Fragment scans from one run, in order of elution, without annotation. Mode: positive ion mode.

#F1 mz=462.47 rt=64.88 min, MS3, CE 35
50-100% | 444.432
15-50% | 426.430	342.235	206.124
0-15% | 408.296	396.381	384.330	324.300

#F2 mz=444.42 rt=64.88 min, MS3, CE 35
50-100% | 426.408	414.233
15-50% | 408.526	396.457	384.288	366.394
0-15% | 378.462	338.345	300.365	281.146	186.187

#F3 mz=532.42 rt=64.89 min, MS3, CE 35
50-100% | 473.416
0-15% | 514.329	209.193	162.973

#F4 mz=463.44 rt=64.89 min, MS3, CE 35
50-100% | 445.445
15-50% | 427.440	205.986
0-15% | 409.349	385.351	343.488	342.881	325.248

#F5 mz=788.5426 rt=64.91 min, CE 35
50-100% | 604.598
15-50% | 603.687
0-15% | 758.357	690.810

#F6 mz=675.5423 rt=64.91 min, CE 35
50-100% | 657.453
15-50% | 644.421	643.591	634.112	629.943	494.906	443.372
0-15% | 639.636	575.511	477.317	417.245	316.318	301.689	203.114

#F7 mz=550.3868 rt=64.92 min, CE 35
50-100% | 532.396
0-15% | 473.429	184.081

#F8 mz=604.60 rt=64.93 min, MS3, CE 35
50-100% | 325.157	265.231

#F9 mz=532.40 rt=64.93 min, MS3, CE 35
50-100% | 473.322
0-15% | 514.502	402.137	337.489	184.071	161.179

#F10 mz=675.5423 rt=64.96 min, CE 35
50-100% | 657.487	415.389	399.436
15-50% | 598.558	595.349	404.160
0-15% | 641.373	553.141

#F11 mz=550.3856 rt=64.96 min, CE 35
50-100% | 532.480
0-15% | 473.448	184.173

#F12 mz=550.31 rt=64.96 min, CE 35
50-100% | 532.441
15-50% | 184.009
0-15% | 473.369

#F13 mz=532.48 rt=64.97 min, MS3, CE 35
50-100% | 473.375
0-15% | 514.340	157.331

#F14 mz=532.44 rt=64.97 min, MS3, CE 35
50-100% | 473.407
0-15% | 514.462	349.632	337.562

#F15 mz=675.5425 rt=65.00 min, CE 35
50-100% | 657.452	407.968
15-50% | 658.729
0-15% | 639.188	607.204	542.409	528.052	495.259	483.042	476.942	461.431	348.890	316.164

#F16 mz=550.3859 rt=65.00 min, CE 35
50-100% | 532.439
0-15% | 473.347	184.065

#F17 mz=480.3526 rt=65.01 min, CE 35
50-100% | 463.408
15-50% | 462.534	445.340
0-15% | 343.314

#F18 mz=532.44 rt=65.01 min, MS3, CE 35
50-100% | 473.349
0-15% | 504.638	448.324

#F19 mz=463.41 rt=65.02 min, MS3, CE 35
50-100% | 445.404
15-50% | 343.306
0-15% | 427.400	397.543	206.218

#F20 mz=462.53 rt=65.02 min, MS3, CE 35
50-100% | 445.287	444.405
15-50% | 427.548	396.681	384.289	343.341	342.278
0-15% | 385.442	366.486	365.255	325.465	206.247	188.044	186.322

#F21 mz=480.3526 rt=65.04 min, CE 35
50-100% | 463.376
15-50% | 462.408	445.390
0-15% | 343.365

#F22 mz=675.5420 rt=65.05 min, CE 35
50-100% | 658.097
15-50% | 644.546	631.321	602.041	598.690	557.495	543.506	514.301	493.602	403.072
0-15% | 535.486	520.207	452.504	370.301

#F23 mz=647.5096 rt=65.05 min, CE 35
50-100% | 630.212	628.741
15-50% | 619.766	611.228	604.675	603.999	557.437	555.278	549.153	485.495	411.495	327.710	325.232	184.110

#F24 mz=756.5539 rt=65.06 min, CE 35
50-100% | 739.201	644.546	591.448	546.585
15-50% | 747.151	738.297	726.310	721.378	652.492	622.580	528.267	496.602	419.418	349.079

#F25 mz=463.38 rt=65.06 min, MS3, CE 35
50-100% | 445.420
15-50% | 427.290	343.467
0-15% | 397.493	385.422	207.042	206.152

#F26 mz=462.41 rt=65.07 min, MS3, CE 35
50-100% | 444.467
15-50% | 426.371	396.527	385.486	342.249	205.990	186.035
0-15% | 445.443	207.253

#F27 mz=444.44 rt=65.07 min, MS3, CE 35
50-100% | 426.334
15-50% | 408.461
0-15% | 396.280	366.341	324.390

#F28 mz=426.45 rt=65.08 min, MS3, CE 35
50-100% | 408.341	396.336
15-50% | 378.371
0-15% | 420.027	408.949	390.237	366.433	362.235	348.584	300.426	282.376	276.232	164.131

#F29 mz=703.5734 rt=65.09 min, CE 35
50-100% | 686.406	685.552
0-15% | 658.069	626.266	285.306

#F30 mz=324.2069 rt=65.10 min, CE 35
50-100% | 268.128

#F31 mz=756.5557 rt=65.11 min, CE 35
50-100% | 723.321	656.912	648.163
15-50% | 739.139	726.314	722.154	565.234	500.425	429.211	347.361
0-15% | 618.080	591.259	546.810	474.383

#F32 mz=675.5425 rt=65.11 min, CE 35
50-100% | 658.560
15-50% | 640.799	592.119	535.549	404.479	368.416	323.101	316.139

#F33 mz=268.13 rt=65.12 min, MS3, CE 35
50-100% | 212.127
0-15% | 252.194

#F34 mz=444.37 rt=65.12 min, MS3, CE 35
50-100% | 426.388
15-50% | 324.383
0-15% | 408.464	366.412

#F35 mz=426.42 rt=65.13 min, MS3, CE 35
50-100% | 408.389	396.388
15-50% | 378.397	282.424
0-15% | 390.383	366.253	360.318	348.365	334.317	300.358	264.108	186.062	167.840

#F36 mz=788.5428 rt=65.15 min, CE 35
50-100% | 603.590
0-15% | 715.457	612.211

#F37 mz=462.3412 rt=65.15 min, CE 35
50-100% | 444.331
15-50% | 426.428

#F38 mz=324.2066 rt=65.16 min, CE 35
50-100% | 268.205

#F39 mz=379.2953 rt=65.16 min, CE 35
50-100% | 362.311	361.331
15-50% | 344.308
0-15% | 343.317	326.406	321.334	290.206	273.083	263.265	255.323	245.200	227.240	153.026

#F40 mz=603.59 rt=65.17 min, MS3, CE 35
50-100% | 319.438	265.267
15-50% | 447.481	375.648	321.754	235.355
0-15% | 529.358

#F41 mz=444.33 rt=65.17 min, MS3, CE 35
50-100% | 426.403
15-50% | 324.381
0-15% | 408.550	366.368

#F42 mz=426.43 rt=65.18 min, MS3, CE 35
50-100% | 408.579	396.357
15-50% | 390.343	378.602	348.367	186.183
0-15% | 310.310	282.251	156.041

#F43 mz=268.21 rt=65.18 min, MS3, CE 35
50-100% | 212.001
0-15% | 252.075

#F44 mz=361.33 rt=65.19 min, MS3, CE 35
50-100% | 344.362
15-50% | 343.514	290.380	274.357	245.079
0-15% | 332.545	316.299	254.963	164.220

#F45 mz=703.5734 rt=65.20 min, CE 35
50-100% | 686.394
15-50% | 685.411	575.610	258.302
0-15% | 651.314

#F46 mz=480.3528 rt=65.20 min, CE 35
50-100% | 462.371
15-50% | 444.428
0-15% | 342.318

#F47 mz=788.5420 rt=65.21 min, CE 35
50-100% | 603.519

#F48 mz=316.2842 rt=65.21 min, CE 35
50-100% | 298.277
15-50% | 280.260
0-15% | 263.238

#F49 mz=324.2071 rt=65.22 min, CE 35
50-100% | 268.127

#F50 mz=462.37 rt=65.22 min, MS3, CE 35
50-100% | 444.371
15-50% | 426.468	342.345
0-15% | 384.420	206.044

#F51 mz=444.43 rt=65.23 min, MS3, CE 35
50-100% | 426.435
15-50% | 414.209	408.445	396.484
0-15% | 384.231	378.325	366.357	318.225	186.089	170.089

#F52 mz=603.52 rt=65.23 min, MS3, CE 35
50-100% | 321.438	265.238	263.306
15-50% | 547.726	526.867	481.116	389.631	341.370	325.462	280.242	249.148	247.036	231.283	220.329

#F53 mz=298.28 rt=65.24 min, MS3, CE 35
50-100% | 280.241
0-15% | 262.307	161.355	119.153

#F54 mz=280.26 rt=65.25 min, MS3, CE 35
50-100% | 262.275
15-50% | 263.249	250.349	245.239
0-15% | 260.267	233.354	165.102	139.934	136.991	133.070	123.032	108.787	107.024	85.026

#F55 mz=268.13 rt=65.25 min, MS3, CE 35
50-100% | 211.996
0-15% | 252.168

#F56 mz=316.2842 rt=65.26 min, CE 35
50-100% | 298.279	280.284

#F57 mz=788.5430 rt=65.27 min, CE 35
50-100% | 603.618

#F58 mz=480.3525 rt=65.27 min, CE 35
50-100% | 462.449
15-50% | 444.439
0-15% | 342.368

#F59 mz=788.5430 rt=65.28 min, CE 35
50-100% | 604.592
15-50% | 603.504

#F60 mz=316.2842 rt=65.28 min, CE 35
50-100% | 299.281	281.270

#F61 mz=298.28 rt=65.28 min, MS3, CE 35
50-100% | 280.357
0-15% | 268.299	263.289	262.257	251.203	245.307

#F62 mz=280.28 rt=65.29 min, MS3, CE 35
50-100% | 262.331
15-50% | 263.161	252.294	250.265
0-15% | 224.399	222.327	218.907	198.284	161.220	153.923	135.168	118.923	95.084	92.635

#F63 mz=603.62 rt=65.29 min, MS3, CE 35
50-100% | 265.314	263.282
15-50% | 529.441	325.520	321.428	247.258	245.224
0-15% | 596.657	498.551	335.300	266.921	177.229

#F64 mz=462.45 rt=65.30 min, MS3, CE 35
50-100% | 444.412
15-50% | 426.479	342.173
0-15% | 384.380	300.136	206.183

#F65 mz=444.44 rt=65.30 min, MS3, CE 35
50-100% | 426.350
15-50% | 414.357	408.343	396.328
0-15% | 384.339	378.487	281.257	188.082

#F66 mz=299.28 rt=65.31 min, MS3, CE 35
50-100% | 281.362
0-15% | 264.250	263.437	251.647

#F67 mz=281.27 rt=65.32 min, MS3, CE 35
50-100% | 263.400	122.858
15-50% | 251.307	246.317	235.862	234.197	207.961	176.120	169.118	161.016	154.303	121.943	96.807	94.984

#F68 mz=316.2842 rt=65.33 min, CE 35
50-100% | 298.259

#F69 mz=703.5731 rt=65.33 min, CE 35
50-100% | 685.426
15-50% | 626.479
0-15% | 686.284	636.481	623.081	578.424

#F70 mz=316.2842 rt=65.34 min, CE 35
50-100% | 299.224	281.317
0-15% | 263.308

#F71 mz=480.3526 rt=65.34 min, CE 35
50-100% | 462.380
15-50% | 444.362

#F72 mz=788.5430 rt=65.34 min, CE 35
50-100% | 604.481
15-50% | 603.618	597.296	545.461
0-15% | 771.509	751.206	693.578	680.564	552.943

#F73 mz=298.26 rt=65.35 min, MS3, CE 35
50-100% | 280.336
0-15% | 268.259	263.270	262.313

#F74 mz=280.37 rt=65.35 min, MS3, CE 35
50-100% | 262.285
15-50% | 263.147	250.227	245.297	133.050
0-15% | 252.343	196.148	160.960	153.972	135.029	119.027	100.160	95.025	90.907

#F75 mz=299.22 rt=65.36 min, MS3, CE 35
50-100% | 281.275
0-15% | 264.588	263.815

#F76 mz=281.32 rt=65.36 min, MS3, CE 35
50-100% | 263.225
15-50% | 264.231	251.460
0-15% | 246.371	236.446	220.284	176.191	148.039	136.095	133.114	105.899	94.766	93.871	85.937

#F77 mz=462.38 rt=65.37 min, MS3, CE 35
50-100% | 444.346
15-50% | 342.326
0-15% | 426.328	396.428	384.289	206.037

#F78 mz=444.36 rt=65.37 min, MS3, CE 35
50-100% | 426.278
15-50% | 414.370	396.292
0-15% | 408.475	384.441	362.500	318.281	300.318	265.414	188.197	185.792

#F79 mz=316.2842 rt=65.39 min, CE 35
50-100% | 299.264	281.318
0-15% | 298.277	280.271

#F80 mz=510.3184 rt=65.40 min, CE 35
50-100% | 492.383
0-15% | 184.076

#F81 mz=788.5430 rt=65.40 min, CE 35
50-100% | 604.715
15-50% | 604.031
0-15% | 771.702

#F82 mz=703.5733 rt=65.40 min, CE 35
50-100% | 687.457	682.022	663.389	653.923	511.505	375.450
15-50% | 673.487	669.445	424.929	415.207
0-15% | 452.944	316.127

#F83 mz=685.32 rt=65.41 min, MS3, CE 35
50-100% | 626.254
0-15% | 648.906	502.638	497.813	264.342

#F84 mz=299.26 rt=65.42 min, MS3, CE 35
50-100% | 281.246
0-15% | 269.286	264.318	263.327	252.302	246.333	238.200

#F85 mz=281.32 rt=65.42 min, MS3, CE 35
50-100% | 263.411
15-50% | 251.130
0-15% | 264.395	253.371	252.404	250.345	223.325	183.124	157.362	155.164	151.209	108.975

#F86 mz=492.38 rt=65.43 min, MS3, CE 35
50-100% | 433.413
15-50% | 291.169
0-15% | 474.167	432.757	389.461	253.201

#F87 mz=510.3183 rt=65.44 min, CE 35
50-100% | 492.366
15-50% | 184.068

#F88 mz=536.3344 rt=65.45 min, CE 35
50-100% | 518.383

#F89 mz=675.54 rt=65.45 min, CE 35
50-100% | 657.474
15-50% | 638.977	598.688	593.240	449.990	316.293
0-15% | 665.390	642.899	624.286	620.393	557.387	501.928	442.977	357.139

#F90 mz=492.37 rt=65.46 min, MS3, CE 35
50-100% | 433.334
15-50% | 474.427
0-15% | 309.032	297.348	291.255	207.136	183.961	162.919

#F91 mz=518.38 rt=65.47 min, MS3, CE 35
50-100% | 500.443	184.055

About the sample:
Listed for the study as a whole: food metagenome, blank sample
MS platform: LTQ-FT (Thermo Fisher Scientific)
Run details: food: Bread; organism: food metagenome
Data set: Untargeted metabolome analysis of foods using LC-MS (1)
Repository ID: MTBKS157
